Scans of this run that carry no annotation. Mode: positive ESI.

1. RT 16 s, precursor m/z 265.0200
72.081 4; 81.045 3; 98.975 6; 122.071 100; 123.075 6; 144.048 24; 144.981 3; 158.997 7; 177.007 3; 190.989 5; 200.973 9; 218.984 50; 219.985 16; 242.000 4

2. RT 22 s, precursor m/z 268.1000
70.066 1; 84.045 1; 84.081 3; 86.096 2; 110.071 8; 122.071 2; 136.062 100; 137.046 15; 137.067 5; 152.057 2; 168.063 2; 233.090 2; 251.100 4; 268.103 8

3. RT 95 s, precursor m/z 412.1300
79.055 4; 107.049 23; 111.044 4; 125.060 4; 126.022 100; 135.044 19; 153.055 15; 178.086 4; 232.064 19; 260.058 22; 278.069 35; 296.079 69; 297.084 9; 394.114 4

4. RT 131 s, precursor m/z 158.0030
55.935 36; 72.937 6; 78.997 9; 88.969 12; 90.948 10; 97.008 32; 106.992 47; 107.950 8; 125.003 100; 125.961 10; 128.951 44; 135.945 26; 146.961 28; 153.956 15

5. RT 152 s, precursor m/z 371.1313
148.076 13; 166.086 100; 167.090 10; 211.065 2; 228.032 2; 255.054 4; 273.065 3; 273.160 5; 291.170 10; 292.174 2; 353.088 1

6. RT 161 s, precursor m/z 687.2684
70.066 4; 72.081 4; 86.097 4; 91.927 5; 343.165 100; 344.170 19; 464.217 22; 465.224 6; 466.231 8; 467.239 6; 555.069 5; 589.300 21; 590.302 6; 594.816 5

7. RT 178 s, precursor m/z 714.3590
70.066 3; 72.081 3; 86.097 3; 145.028 21; 149.060 6; 177.055 100; 178.058 6; 181.086 5; 201.055 12; 209.081 30; 265.155 7; 267.171 7; 441.201 6; 443.216 6

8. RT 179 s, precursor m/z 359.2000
126.022 5; 130.066 6; 168.080 5; 177.936 5; 280.169 5; 286.178 5; 287.176 6; 291.679 5; 298.180 5; 315.205 6; 324.158 43; 342.170 100; 343.173 27; 359.196 25

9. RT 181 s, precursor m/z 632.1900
70.065 2; 86.097 7; 120.081 2; 148.004 10; 335.236 2; 393.239 8; 411.251 8; 516.210 2; 518.252 8; 534.219 100; 535.223 35; 536.264 14; 552.231 10; 553.236 2

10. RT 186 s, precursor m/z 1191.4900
126.022 36; 199.148 7; 208.064 13; 209.133 14; 213.163 7; 227.143 15; 319.242 24; 337.252 50; 338.256 10; 462.267 100; 463.270 23; 480.277 29; 481.282 7; 498.289 16

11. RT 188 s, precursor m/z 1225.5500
91.924 5; 91.929 7; 126.022 31; 208.063 8; 209.132 6; 227.144 7; 319.242 27; 337.251 37; 338.254 6; 462.267 100; 463.270 27; 480.277 20; 498.291 15; 582.970 5

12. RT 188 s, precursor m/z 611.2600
126.022 57; 208.064 27; 227.143 20; 253.159 15; 317.226 17; 335.237 84; 336.240 22; 353.248 18; 460.252 56; 462.267 18; 478.262 100; 479.266 30; 496.274 17; 514.283 28

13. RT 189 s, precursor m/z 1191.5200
126.022 32; 199.148 8; 208.064 15; 209.133 11; 213.164 8; 227.143 14; 319.242 17; 337.252 45; 338.254 11; 462.267 100; 463.270 23; 480.277 34; 481.280 9; 498.288 19

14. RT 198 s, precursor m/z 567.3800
86.097 5; 91.928 5; 101.872 4; 322.130 4; 348.407 5; 501.078 4; 516.784 5; 527.334 25; 567.388 100

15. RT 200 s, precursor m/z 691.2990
86.096 12; 91.927 5; 120.081 5; 180.102 100; 290.980 4; 301.154 5; 345.181 11; 399.121 25; 400.123 7; 431.058 4; 450.765 4; 470.266 21; 471.266 6; 536.234 24

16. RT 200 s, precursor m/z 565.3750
70.065 5; 86.097 6; 100.023 3; 122.071 4; 170.973 4; 172.165 4; 176.886 4; 269.191 5; 396.294 5; 413.307 7; 431.318 8; 433.329 5; 565.373 100

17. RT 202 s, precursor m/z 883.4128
72.081 12; 137.060 18; 201.055 16; 250.144 10; 256.061 14; 291.066 12; 298.107 15; 315.134 16; 323.091 100; 324.095 15; 422.160 14; 439.187 19; 617.249 15; 618.252 4

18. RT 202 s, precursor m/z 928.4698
72.081 8; 137.060 23; 201.055 14; 250.144 14; 256.060 18; 291.066 13; 298.107 20; 315.133 20; 323.091 100; 324.095 14; 422.159 20; 439.187 25; 617.249 25; 618.256 7

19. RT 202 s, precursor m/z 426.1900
126.022 12; 137.060 5; 149.096 12; 165.091 100; 166.095 14; 177.091 9; 189.091 5; 191.107 9; 203.106 20; 205.123 5; 283.169 16; 301.179 29; 302.183 5; 426.194 15

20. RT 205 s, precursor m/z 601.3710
83.049 1; 86.097 2; 91.926 1; 148.004 10; 502.259 2; 601.372 100

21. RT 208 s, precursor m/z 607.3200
70.066 2; 86.097 2; 89.060 2; 124.076 8; 140.068 8; 180.102 100; 181.105 10; 301.155 14; 303.170 44; 304.173 8; 315.132 3; 317.149 7; 482.227 3; 592.824 2

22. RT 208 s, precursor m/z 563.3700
54.905 48; 89.059 39; 95.086 59; 107.086 45; 131.086 45; 133.086 48; 352.992 44; 412.284 100; 430.295 86; 431.314 97

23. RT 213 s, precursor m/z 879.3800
145.029 26; 177.055 100; 178.058 5; 228.182 3; 321.058 3; 323.092 10; 439.187 18; 440.183 3; 475.700 3; 546.740 3

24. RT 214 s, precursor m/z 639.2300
79.080 5; 91.927 8; 94.073 6; 126.022 9; 149.076 5; 340.401 7; 372.115 11; 464.283 9; 542.253 39; 544.053 7; 590.617 7; 639.234 100

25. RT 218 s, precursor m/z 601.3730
148.004 100; 164.920 3; 299.138 10; 389.021 2; 467.289 3; 486.265 53; 504.277 37; 516.926 2; 601.372 39

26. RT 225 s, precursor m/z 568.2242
393.209 26; 411.222 53; 412.225 12; 429.231 45; 447.243 32; 448.247 16; 469.294 61; 470.296 29; 487.302 100; 488.306 35; 509.186 12; 527.198 75; 528.202 22; 545.207 19

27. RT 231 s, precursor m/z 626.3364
67.055 11; 85.065 3; 113.060 8; 126.022 100; 131.071 3; 180.101 3; 220.064 11; 238.074 74; 239.077 4; 253.195 3; 269.191 3; 325.253 5; 335.236 4; 353.249 9

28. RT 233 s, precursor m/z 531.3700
57.070 2; 81.070 3; 95.086 3; 95.126 3; 96.913 3; 121.101 4; 150.865 3; 203.178 3; 226.169 3; 263.728 3; 280.345 3; 397.310 4; 512.299 4; 531.367 100

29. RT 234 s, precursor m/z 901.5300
69.921 6; 81.895 5; 270.708 7; 411.222 9; 429.231 27; 447.242 76; 465.253 100; 466.255 22

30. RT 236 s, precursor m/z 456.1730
229.075 59; 230.078 6; 247.085 18; 251.095 11; 269.106 32; 315.162 27; 316.167 7; 333.173 100; 334.177 22; 335.189 14; 351.185 80; 352.188 18; 369.195 21; 433.158 21

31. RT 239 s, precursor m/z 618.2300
148.004 100; 312.194 4; 359.231 5; 395.255 24; 484.251 10; 502.259 9; 520.268 25

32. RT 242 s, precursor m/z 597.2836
126.022 54; 159.117 5; 161.133 10; 175.148 9; 201.163 15; 208.064 17; 215.179 11; 319.242 14; 337.253 24; 339.268 8; 462.268 28; 463.270 9; 464.283 100; 465.287 30

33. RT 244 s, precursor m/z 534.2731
411.221 6; 429.231 11; 430.235 3; 447.241 43; 448.246 11; 465.252 100; 466.192 1; 466.256 30; 483.263 10; 488.267 1; 493.248 16; 494.251 4; 511.258 16; 512.262 3

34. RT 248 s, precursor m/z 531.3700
126.023 4; 270.093 5; 368.395 5; 444.731 6; 531.366 100

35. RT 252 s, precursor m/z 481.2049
75.027 17; 92.053 3; 95.086 3; 126.022 12; 149.133 4; 201.163 2; 317.179 42; 318.182 9; 331.082 3; 335.189 100; 336.193 21; 353.200 21; 354.204 6; 464.283 7

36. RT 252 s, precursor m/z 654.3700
89.995 4; 95.086 27; 126.022 100; 143.107 5; 149.071 5; 266.106 64; 371.257 6; 460.562 5; 464.151 5; 487.825 5; 620.555 5; 648.597 6

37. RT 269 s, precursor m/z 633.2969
140.068 27; 329.119 12; 341.121 8; 347.128 100; 348.133 12; 349.144 39; 359.125 11; 365.136 10; 383.412 8; 444.314 14; 462.321 59; 508.210 11; 509.217 8; 633.294 10

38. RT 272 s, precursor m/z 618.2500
97.976 8; 148.004 100; 148.074 9; 202.084 70; 313.152 46; 315.168 53; 325.153 11; 327.167 9; 395.256 15; 404.057 7; 484.252 11; 502.260 12; 520.269 12; 521.271 14

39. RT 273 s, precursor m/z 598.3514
59.050 6; 126.022 10; 162.055 71; 163.059 5; 180.102 100; 181.106 15; 190.050 34; 201.164 3; 208.061 56; 305.184 9; 339.269 2; 464.283 22; 465.285 12; 466.285 4

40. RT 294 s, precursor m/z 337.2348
67.982 3; 80.948 12; 95.086 4; 121.858 4; 126.022 3; 128.996 4; 280.096 4; 283.076 4; 337.235 100

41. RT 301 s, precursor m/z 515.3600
91.055 6; 109.101 4; 126.022 7; 159.118 6; 282.064 4; 339.710 4; 515.367 100

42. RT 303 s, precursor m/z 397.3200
80.948 5; 81.070 2; 85.029 15; 95.086 3; 107.085 2; 159.117 2; 321.326 4; 355.215 9; 356.218 2; 361.232 6; 373.225 6; 379.314 100; 380.317 34; 397.325 30

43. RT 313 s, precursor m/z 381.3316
50.930 1; 77.006 1; 81.070 1; 90.977 1; 106.065 1; 129.048 16; 131.027 2; 133.065 1; 145.043 21; 179.150 1; 363.319 5; 364.322 1; 365.301 3; 381.330 100

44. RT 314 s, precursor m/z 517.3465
63.941 2; 71.086 3; 89.060 3; 89.860 3; 90.977 4; 93.070 3; 95.086 3; 104.107 3; 107.085 3; 119.085 3; 126.022 3; 145.101 2; 242.285 3; 517.343 100

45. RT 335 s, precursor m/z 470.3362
95.085 1; 109.101 1; 172.050 1; 197.080 1; 213.089 4; 321.276 52; 322.280 11; 470.337 100

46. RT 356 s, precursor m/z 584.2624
227.118 4; 271.109 3; 271.143 3; 281.295 6; 282.276 14; 283.282 13; 286.131 27; 287.134 4; 299.138 100; 299.305 4; 300.142 12; 300.309 4; 538.539 4; 584.263 5

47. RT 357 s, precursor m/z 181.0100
57.935 4; 82.029 3; 98.961 9; 114.956 4; 116.972 100; 125.972 6; 139.098 8; 139.988 91; 140.082 6; 140.996 20; 141.066 4; 148.962 7; 164.082 17; 171.978 4

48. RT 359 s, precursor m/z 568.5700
87.042 2; 281.294 39; 282.278 100; 283.282 21; 284.284 3; 299.305 28; 300.309 3; 301.229 3; 436.460 3; 454.978 2; 537.538 20; 538.541 11

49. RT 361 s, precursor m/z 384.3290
81.986 2; 91.927 10; 92.053 11; 114.957 2; 115.964 13; 156.999 2; 161.970 11; 174.846 2; 384.330 100

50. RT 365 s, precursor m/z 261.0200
107.061 6; 136.088 4; 152.985 14; 170.995 20; 176.001 36; 177.004 3; 194.011 100; 195.014 12; 201.078 6; 202.984 3; 214.984 4; 217.027 4; 219.991 5; 238.001 30

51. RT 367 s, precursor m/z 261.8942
105.105 4; 124.087 5; 152.984 8; 170.995 25; 172.991 15; 176.001 54; 177.995 33; 194.011 100; 195.014 16; 196.007 62; 201.078 5; 238.001 41; 239.997 18; 244.118 6

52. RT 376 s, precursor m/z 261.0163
128.985 10; 152.001 3; 152.984 15; 156.980 4; 170.995 24; 176.001 42; 184.975 3; 194.011 100; 195.014 10; 202.985 4; 219.959 3; 219.991 3; 238.001 26; 239.003 3

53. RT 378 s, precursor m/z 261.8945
81.034 5; 152.000 4; 152.984 18; 154.980 5; 170.995 28; 172.991 14; 176.001 41; 177.996 25; 194.011 100; 195.014 17; 196.006 64; 202.984 4; 238.000 29; 239.995 19

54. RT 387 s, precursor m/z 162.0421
109.010 10; 110.005 100; 114.956 12; 114.980 40; 116.972 5; 119.010 60; 121.016 51; 122.071 9; 132.967 6; 132.991 61; 134.986 11; 139.027 51; 157.986 25; 162.043 61

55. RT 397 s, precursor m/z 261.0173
107.060 3; 128.984 8; 152.000 7; 152.984 12; 170.995 25; 176.000 34; 184.974 4; 194.011 100; 195.013 8; 202.985 3; 214.984 3; 219.990 3; 238.001 30; 239.005 3

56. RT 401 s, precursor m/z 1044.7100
73.047 13; 91.057 62; 105.073 13; 133.105 13; 147.120 90; 214.986 16; 217.198 30; 229.001 47; 231.215 15; 267.089 12; 281.105 15; 433.299 100; 434.302 16; 579.373 10

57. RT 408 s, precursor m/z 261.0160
107.060 3; 128.985 4; 152.000 7; 152.985 15; 170.995 22; 176.001 45; 178.988 3; 184.975 7; 194.011 100; 195.014 8; 201.078 3; 202.985 4; 219.991 8; 238.001 32

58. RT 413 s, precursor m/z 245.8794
116.952 39; 117.960 12; 118.967 23; 134.962 19; 135.971 21; 178.976 12; 180.955 100; 182.953 22; 212.880 15; 221.982 13; 222.978 9; 230.890 11; 235.895 37; 240.874 18

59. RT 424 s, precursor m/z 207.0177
83.061 17; 115.964 64; 124.087 22; 125.071 4; 133.975 18; 148.087 18; 149.071 15; 150.066 5; 165.114 100; 165.991 6; 166.098 24; 166.117 8; 184.002 9; 190.098 4

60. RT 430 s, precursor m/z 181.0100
57.935 4; 98.961 8; 114.956 4; 116.972 100; 125.972 5; 138.102 3; 139.098 3; 139.988 81; 140.082 5; 140.996 16; 141.066 4; 148.962 6; 164.082 6; 171.978 4

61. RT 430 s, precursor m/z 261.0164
125.082 4; 152.000 5; 152.985 16; 156.980 4; 170.995 25; 176.001 39; 184.974 4; 194.011 100; 195.014 6; 202.099 4; 202.985 4; 203.091 5; 219.990 5; 238.000 33

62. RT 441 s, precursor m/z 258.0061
64.978 1; 80.948 3; 87.977 100; 90.977 5; 104.008 85; 105.004 8; 107.060 2; 124.087 2; 147.014 20; 148.009 3; 155.964 3; 176.082 2; 190.020 26; 199.101 1

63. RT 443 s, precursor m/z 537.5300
64.978 10; 87.977 5; 90.977 6; 203.854 6; 279.339 5; 281.295 25; 282.278 100; 283.282 20; 299.304 21; 370.664 6; 371.162 6; 414.145 6; 466.056 5; 537.533 7

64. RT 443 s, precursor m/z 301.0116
64.978 6; 80.948 5; 87.977 78; 89.060 8; 90.977 9; 104.008 100; 105.003 9; 133.086 7; 147.014 99; 148.009 9; 176.001 6; 194.011 8; 211.127 8; 233.025 42

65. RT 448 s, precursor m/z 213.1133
59.061 1; 129.048 7; 130.061 1; 131.027 2; 145.043 10; 172.087 1; 173.082 1; 179.099 1; 195.132 5; 196.135 1; 197.111 3; 213.114 100

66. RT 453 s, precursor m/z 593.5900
64.978 3; 80.948 2; 90.977 4; 162.998 6; 208.061 2; 280.034 3; 309.324 30; 310.309 100; 311.314 20; 312.728 2; 327.337 26; 369.437 2; 593.595 5

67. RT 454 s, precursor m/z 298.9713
82.945 2; 87.977 12; 89.060 6; 90.977 39; 91.928 3; 104.008 8; 133.085 3; 135.002 2; 147.014 2; 162.998 100; 164.001 3; 184.889 15; 190.021 6; 230.986 9

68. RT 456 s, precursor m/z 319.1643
64.978 4; 67.976 3; 80.948 14; 82.945 58; 87.977 4; 90.977 6; 91.927 4; 104.008 4; 153.937 4; 184.889 12; 253.862 7; 271.871 6; 319.166 100

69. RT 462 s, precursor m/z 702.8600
56.903 1; 64.978 2; 80.948 2; 90.977 35; 91.926 1; 131.990 1; 158.964 39; 226.952 100; 227.954 2; 238.295 1; 294.939 4; 362.927 17; 430.914 3; 456.289 1

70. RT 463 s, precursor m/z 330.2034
57.935 10; 83.061 9; 124.087 74; 148.087 13; 165.114 59; 166.098 22; 182.889 8; 207.124 100; 208.128 12; 226.878 34; 244.889 32; 264.873 13; 266.873 67; 284.884 39

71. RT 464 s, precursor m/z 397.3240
58.004 1; 80.948 5; 82.945 2; 84.960 2; 159.933 1; 220.906 2; 232.928 3; 248.901 2; 256.036 1; 321.326 3; 329.675 2; 379.314 100; 380.316 35; 397.325 48

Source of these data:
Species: Mus musculus
Mass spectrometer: Q Exactive
Preparation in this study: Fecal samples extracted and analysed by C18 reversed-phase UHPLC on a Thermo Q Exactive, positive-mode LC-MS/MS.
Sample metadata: latitude and longitude as deposited: 42.06 N, 87.67 W; strain: C57BL/6N; material: feces; time: day 4 of sleep disruption; medium: high-fat diet; treatment: sleep disruption; method: C18 RP UHPLC, Q Exactive, positive mode
Data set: ONR MouseStudy
